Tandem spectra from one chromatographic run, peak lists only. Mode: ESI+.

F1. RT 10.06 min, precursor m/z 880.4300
665.337 = 100
450.280 = 34
845.489 = 29
862.499 = 22
863.518 = 13
695.658 = 9
711.446 = 8
820.601 = 5
775.019 = 5
469.501 = 4
827.488 = 4
664.553 = 4
773.972 = 4
789.427 = 4

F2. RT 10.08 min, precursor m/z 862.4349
827.479 = 100
677.628 = 72
845.542 = 70
844.430 = 67
651.571 = 31
826.681 = 21
695.399 = 20
816.377 = 18
602.653 = 12
775.516 = 11
809.363 = 10
819.379 = 10
818.565 = 10
806.328 = 10

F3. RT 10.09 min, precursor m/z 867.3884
437.195 = 100
453.181 = 63
849.439 = 44
850.452 = 23
682.749 = 16
585.644 = 15
607.513 = 14
832.416 = 12
807.516 = 8
789.650 = 7
831.471 = 6
823.291 = 6
767.184 = 5
282.977 = 5

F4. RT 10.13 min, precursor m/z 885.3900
454.193 = 100
455.180 = 73
453.171 = 67
625.524 = 24
282.972 = 11
867.512 = 7
603.549 = 6
850.468 = 4
868.429 = 4
734.372 = 3
624.567 = 2
866.902 = 2

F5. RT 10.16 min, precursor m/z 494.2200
477.179 = 100
476.170 = 14
266.111 = 14
267.127 = 13
250.134 = 10
251.154 = 10
477.801 = 3
395.216 = 3
459.227 = 3
396.243 = 2

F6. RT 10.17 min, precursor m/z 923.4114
905.478 = 100
663.590 = 71
773.389 = 41
493.139 = 32
888.524 = 27
893.619 = 18
906.441 = 14
495.213 = 13
475.260 = 12
625.222 = 12
641.572 = 12
601.268 = 12
867.423 = 12
492.168 = 12

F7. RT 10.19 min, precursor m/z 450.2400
433.222 = 100
432.380 = 22
383.253 = 13
415.300 = 8
394.130 = 7
431.381 = 4
299.104 = 4
298.147 = 3
393.119 = 2
404.277 = 2
380.268 = 2

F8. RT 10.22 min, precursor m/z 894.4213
894.424 = 100
859.453 = 87
877.536 = 78
876.434 = 78
612.669 = 25
848.471 = 21
760.394 = 19
611.600 = 17
709.633 = 17
464.189 = 17
834.336 = 15
634.613 = 15
866.166 = 15
283.021 = 14

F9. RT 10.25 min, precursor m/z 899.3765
881.356 = 100
639.556 = 62
882.491 = 56
864.323 = 25
855.461 = 19
469.317 = 17
843.357 = 17
867.493 = 15
487.216 = 14
853.255 = 14
619.375 = 14
453.187 = 12
283.078 = 12
798.683 = 10

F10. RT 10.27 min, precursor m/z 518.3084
501.261 = 100
483.288 = 78
500.311 = 53
472.069 = 13
465.197 = 12
462.276 = 11
442.270 = 8
488.313 = 7
510.003 = 6
509.059 = 6
297.156 = 6
499.683 = 6
474.311 = 6
482.397 = 5

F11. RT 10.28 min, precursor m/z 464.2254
353.043 = 100
429.212 = 93
447.209 = 92
446.259 = 46
428.520 = 14
408.159 = 11
213.040 = 11
387.150 = 10
445.523 = 8
246.985 = 7
393.286 = 7
314.211 = 7
297.054 = 7
420.225 = 6

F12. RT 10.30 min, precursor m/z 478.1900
432.204 = 100
119.025 = 68
460.202 = 42
461.225 = 40
120.026 = 39
415.205 = 28
358.079 = 17
251.107 = 16
253.110 = 14
281.082 = 14
252.118 = 13
279.074 = 11
121.013 = 10
280.066 = 10

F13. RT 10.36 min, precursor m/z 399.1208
381.219 = 100
119.041 = 35
297.141 = 32
299.125 = 30
249.091 = 23
329.110 = 15
212.990 = 15
353.188 = 14
187.079 = 14
285.126 = 14
363.224 = 12
132.986 = 9
382.248 = 9
343.216 = 7

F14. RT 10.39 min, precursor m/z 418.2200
400.298 = 100
401.219 = 90
383.150 = 80
267.084 = 46
120.054 = 26
119.036 = 25
399.485 = 14
209.143 = 9
372.291 = 9
298.207 = 9
121.035 = 8
402.038 = 7
390.228 = 6
362.222 = 6

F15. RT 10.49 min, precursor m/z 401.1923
119.025 = 100
383.186 = 75
365.201 = 60
331.165 = 19
384.179 = 13
265.081 = 13
355.137 = 12
301.167 = 11
233.078 = 10
215.047 = 10
133.022 = 9
345.041 = 8
151.055 = 8
347.163 = 7

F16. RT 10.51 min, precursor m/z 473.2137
455.200 = 100
119.025 = 67
427.159 = 38
456.228 = 31
417.227 = 13
413.183 = 9
385.161 = 7
399.266 = 7
437.270 = 7
429.237 = 7
453.259 = 6
323.128 = 6
445.134 = 6
353.161 = 6

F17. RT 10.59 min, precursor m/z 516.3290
499.313 = 100
498.174 = 50
415.219 = 30
382.100 = 28
481.323 = 26
375.241 = 18
455.931 = 12
472.225 = 10
486.239 = 10
470.207 = 8
416.160 = 6
460.391 = 6
456.934 = 6
138.029 = 5

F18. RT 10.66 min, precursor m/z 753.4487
693.416 = 100
736.431 = 90
339.193 = 72
735.388 = 48
718.369 = 25
293.164 = 19
437.169 = 13
707.495 = 12
233.167 = 10
697.294 = 9
279.212 = 8
338.265 = 7
612.578 = 6
709.436 = 5

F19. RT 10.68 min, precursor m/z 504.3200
487.260 = 100
469.215 = 20
486.301 = 18
415.166 = 14
459.251 = 9
430.160 = 5
419.296 = 5
458.203 = 4
417.188 = 4
495.478 = 3
363.198 = 3
448.238 = 2
468.200 = 2
416.196 = 2

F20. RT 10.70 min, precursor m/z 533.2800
412.184 = 100
515.315 = 66
236.124 = 66
308.094 = 57
398.211 = 57
413.187 = 53
235.130 = 51
516.321 = 48
307.079 = 48
119.034 = 46
133.018 = 38
411.163 = 31
399.220 = 27
243.062 = 25

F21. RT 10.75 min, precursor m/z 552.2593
534.250 = 100
137.957 = 45
535.250 = 16
543.496 = 15
120.003 = 14
516.237 = 13
415.198 = 10
517.253 = 6
411.240 = 5
479.267 = 4

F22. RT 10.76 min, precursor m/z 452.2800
435.223 = 100
434.254 = 14
433.305 = 3
417.258 = 2
416.211 = 2
381.260 = 2

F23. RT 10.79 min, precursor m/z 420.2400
403.192 = 100
402.198 = 97
364.172 = 21
120.044 = 20
119.042 = 17
384.219 = 15
374.175 = 13
385.249 = 12
121.047 = 10
392.193 = 9
343.105 = 8
210.098 = 7
411.441 = 6
300.135 = 6

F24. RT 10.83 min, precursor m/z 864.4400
847.616 = 100
679.617 = 78
653.628 = 64
846.427 = 62
829.558 = 33
450.230 = 16
820.719 = 10
779.446 = 9
763.610 = 8
803.991 = 7
729.034 = 7
811.524 = 7
801.477 = 6
783.467 = 6

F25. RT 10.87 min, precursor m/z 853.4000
438.196 = 100
439.194 = 72
437.187 = 68
836.467 = 10
654.639 = 10
835.459 = 8
423.167 = 5
818.292 = 4
668.624 = 4
793.539 = 3
834.727 = 3
653.525 = 2

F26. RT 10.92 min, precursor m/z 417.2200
119.085 = 100
120.088 = 63
121.092 = 17

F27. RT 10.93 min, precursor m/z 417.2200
119.046 = 100
120.057 = 74
297.097 = 26
121.075 = 19
296.120 = 18
279.128 = 7
126.977 = 7
133.026 = 5
278.088 = 5
295.130 = 5
134.001 = 4
127.968 = 4
91.066 = 3
399.231 = 3

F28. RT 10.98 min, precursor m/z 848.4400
747.580 = 100
831.480 = 81
830.677 = 73
433.294 = 70
649.563 = 64
417.237 = 47
221.960 = 47
415.206 = 40
434.290 = 35
663.471 = 35
813.461 = 24
416.204 = 21
793.177 = 15
688.541 = 14

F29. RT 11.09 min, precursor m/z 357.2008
213.045 = 100
195.035 = 82
184.035 = 73
266.048 = 72
339.153 = 37
223.020 = 19
238.045 = 15
126.027 = 12
269.023 = 12
284.038 = 12
241.054 = 8
322.096 = 7
301.118 = 7
321.156 = 7

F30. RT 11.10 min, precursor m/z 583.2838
469.136 = 100
565.278 = 42
489.169 = 27
566.294 = 16
553.278 = 13
470.141 = 13
513.288 = 7
449.098 = 7
503.326 = 6
537.269 = 6
523.367 = 5
490.239 = 5
527.121 = 5
536.354 = 5

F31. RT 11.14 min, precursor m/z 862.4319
677.573 = 100
827.491 = 58
651.576 = 53
844.415 = 36
655.563 = 12
816.418 = 12
845.540 = 11
761.583 = 10
769.707 = 9
547.396 = 9
695.506 = 8
675.525 = 8
806.482 = 7
549.574 = 7

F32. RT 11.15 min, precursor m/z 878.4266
860.464 = 100
843.337 = 89
861.475 = 84
577.626 = 43
744.437 = 38
693.654 = 32
822.310 = 31
743.360 = 26
572.218 = 23
643.219 = 23
791.469 = 21
834.366 = 17
848.359 = 17
769.351 = 14

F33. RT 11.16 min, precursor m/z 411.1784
133.025 = 100
261.080 = 33
243.078 = 29
393.237 = 22
277.075 = 10
111.012 = 9
392.323 = 7
394.285 = 4
375.272 = 4
215.089 = 4
105.063 = 3
201.062 = 3
365.162 = 2
119.041 = 2

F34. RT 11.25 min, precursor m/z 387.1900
331.129 = 100
175.015 = 53
275.067 = 25
231.077 = 16
191.106 = 7
101.059 = 5
227.046 = 5
119.085 = 5
120.088 = 3
331.067 = 2
331.191 = 2

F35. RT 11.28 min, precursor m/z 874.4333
741.348 = 100
689.670 = 46
857.442 = 41
740.408 = 32
856.467 = 31
614.633 = 20
839.547 = 16
559.303 = 16
787.418 = 14
569.320 = 13
282.986 = 10
738.658 = 8
607.444 = 7
828.374 = 6

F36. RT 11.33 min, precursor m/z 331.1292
275.046 = 100
174.984 = 58
313.166 = 45
231.041 = 36
312.203 = 10
83.066 = 9
303.161 = 7
227.018 = 7
285.162 = 7
180.975 = 6
295.135 = 5
249.114 = 4
101.035 = 4
301.111 = 3

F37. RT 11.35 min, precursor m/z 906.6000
605.582 = 100
888.436 = 90
889.466 = 67
871.483 = 62
646.591 = 41
455.154 = 24
721.683 = 19
819.556 = 19
850.524 = 18
861.370 = 17
878.492 = 17
747.572 = 16
707.539 = 16
648.598 = 14

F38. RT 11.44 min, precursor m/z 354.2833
103.071 = 100
175.087 = 80
337.186 = 48

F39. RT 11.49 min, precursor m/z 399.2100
119.035 = 100
279.078 = 34
381.173 = 28
261.043 = 19
299.100 = 14
263.063 = 12
128.953 = 9
132.980 = 6
353.127 = 5
329.103 = 5
363.119 = 5
120.024 = 5
249.140 = 4
367.163 = 4

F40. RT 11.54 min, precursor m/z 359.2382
341.173 = 100
303.089 = 25
342.221 = 18
299.120 = 14
285.043 = 14
313.125 = 12
331.189 = 10
323.143 = 9
321.283 = 9
317.138 = 9
271.049 = 8
315.121 = 5
327.090 = 5
253.183 = 5

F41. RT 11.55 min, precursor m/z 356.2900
103.053 = 100
339.230 = 77
177.084 = 51
175.084 = 47
104.068 = 45
176.089 = 43
338.227 = 30
105.068 = 30
267.972 = 13
266.973 = 6
286.095 = 2

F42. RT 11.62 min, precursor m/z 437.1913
419.323 = 100
210.142 = 74
228.147 = 44
420.322 = 41
227.173 = 21
363.226 = 18
418.383 = 12
401.180 = 8
391.219 = 7
381.153 = 6
402.287 = 6
405.190 = 5
377.196 = 3
347.186 = 3

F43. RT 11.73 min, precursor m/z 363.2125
221.150 = 100
251.046 = 23
249.145 = 21
179.067 = 18
235.129 = 13
263.124 = 12
293.134 = 12
151.072 = 10
265.140 = 10
317.225 = 8
335.218 = 7
235.166 = 7
307.108 = 7
348.207 = 6

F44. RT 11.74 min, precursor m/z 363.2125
333.177 = 100
293.106 = 57
307.076 = 56
345.132 = 31
263.057 = 27
249.089 = 19
317.171 = 18
335.178 = 13
195.060 = 7
221.097 = 4
241.081 = 4
346.164 = 4
259.130 = 4
327.100 = 4

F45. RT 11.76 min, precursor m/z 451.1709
433.232 = 100
434.213 = 42
395.110 = 31
432.260 = 16
415.211 = 12
391.165 = 12
242.120 = 12
377.165 = 12
405.194 = 10
406.268 = 9
301.166 = 7
387.148 = 7
283.081 = 7
423.283 = 7

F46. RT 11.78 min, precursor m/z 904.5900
886.460 = 100
887.449 = 41
869.425 = 31
298.966 = 17
883.959 = 13
719.688 = 12
877.960 = 12
817.445 = 12
644.613 = 10
858.484 = 9
606.618 = 9
620.378 = 9
769.382 = 9
840.702 = 8

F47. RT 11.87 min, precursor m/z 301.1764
283.129 = 100
255.179 = 23
245.101 = 18
273.131 = 16
265.150 = 11
241.090 = 9
259.206 = 8
282.190 = 8
257.138 = 6
227.152 = 6
231.102 = 5
284.165 = 5
269.060 = 5
203.149 = 5

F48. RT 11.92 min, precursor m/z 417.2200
119.050 = 100
120.053 = 70
297.089 = 23
399.230 = 18
121.053 = 17
296.091 = 17
279.083 = 8
126.997 = 7
278.083 = 6
295.076 = 6
133.012 = 6
347.198 = 5
361.166 = 5
134.011 = 4

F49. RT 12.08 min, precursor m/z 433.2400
119.014 = 100
283.098 = 65
253.091 = 61
416.208 = 26
299.088 = 21
415.238 = 18
377.242 = 6
320.865 = 5
363.190 = 4
315.156 = 4
322.905 = 3
223.069 = 3
313.088 = 3
254.091 = 3

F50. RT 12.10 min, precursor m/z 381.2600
363.229 = 100
185.056 = 44
280.147 = 29
364.208 = 25
335.250 = 20
279.135 = 15
345.229 = 14
325.141 = 13
281.230 = 11
321.160 = 11
349.229 = 10
307.243 = 7
353.214 = 7
346.240 = 6

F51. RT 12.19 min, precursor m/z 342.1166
133.009 = 100
324.163 = 75
265.088 = 52
116.031 = 51
98.037 = 50
323.193 = 47
97.025 = 43
151.043 = 34
150.033 = 30
266.091 = 23
235.106 = 21
236.051 = 21
325.154 = 18
177.975 = 15

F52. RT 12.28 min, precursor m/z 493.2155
135.080 = 100
209.116 = 42
325.178 = 19
173.095 = 13
191.106 = 4
107.049 = 3
493.221 = 3

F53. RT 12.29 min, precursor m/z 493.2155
325.189 = 100
209.062 = 69
135.013 = 67
475.290 = 51
476.233 = 43
327.170 = 35
465.288 = 28
457.211 = 20
484.690 = 16
159.008 = 12
394.281 = 11
207.139 = 11
437.250 = 7
107.008 = 7

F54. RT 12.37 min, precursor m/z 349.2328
279.110 = 100
249.120 = 65
331.212 = 21
321.199 = 7
319.193 = 6
261.108 = 3
221.098 = 2
279.933 = 2

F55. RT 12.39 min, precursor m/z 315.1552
297.149 = 100
259.070 = 80
269.165 = 21
287.148 = 20
279.139 = 12
215.065 = 9
241.175 = 7
273.128 = 7
271.179 = 6
298.119 = 6
255.133 = 6
187.152 = 6
165.073 = 5
296.198 = 5

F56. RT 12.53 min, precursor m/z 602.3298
585.315 = 100
567.286 = 68
337.145 = 27
584.372 = 12
469.230 = 12
289.156 = 7
487.227 = 7

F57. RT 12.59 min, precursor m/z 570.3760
553.369 = 100
552.261 = 80
326.137 = 34
507.368 = 29
535.330 = 26
286.101 = 21
285.091 = 20
325.141 = 17
494.241 = 15
524.293 = 11
135.015 = 10
429.221 = 8
328.158 = 8
459.111 = 7

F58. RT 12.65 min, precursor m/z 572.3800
555.387 = 100
554.277 = 14
512.372 = 11
526.300 = 4
431.227 = 4
537.455 = 4
383.206 = 4
387.349 = 4
542.343 = 3
536.659 = 3
415.225 = 3
511.331 = 2
564.061 = 2
556.237 = 2

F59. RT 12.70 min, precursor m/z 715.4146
319.180 = 100
698.345 = 58
697.321 = 17
221.075 = 13
680.414 = 12
249.093 = 10
685.242 = 5
669.417 = 3
617.573 = 3
655.049 = 2
656.627 = 2

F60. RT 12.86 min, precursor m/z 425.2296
119.044 = 100
291.125 = 21
215.044 = 21
275.126 = 20
408.326 = 15
133.033 = 13
161.087 = 11
187.058 = 8
140.995 = 7
233.071 = 6
390.301 = 5
407.248 = 4
151.011 = 4
171.068 = 4

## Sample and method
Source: Homo sapiens
Mass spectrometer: LTQ Orbitrap Velos
Preparation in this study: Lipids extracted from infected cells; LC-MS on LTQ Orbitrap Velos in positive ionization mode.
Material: cells
Method: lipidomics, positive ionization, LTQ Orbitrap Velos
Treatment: icSARS-CoV infection
Strain: 2B4
Dose: MOI 5
Time: 12 h post-infection
Dataset: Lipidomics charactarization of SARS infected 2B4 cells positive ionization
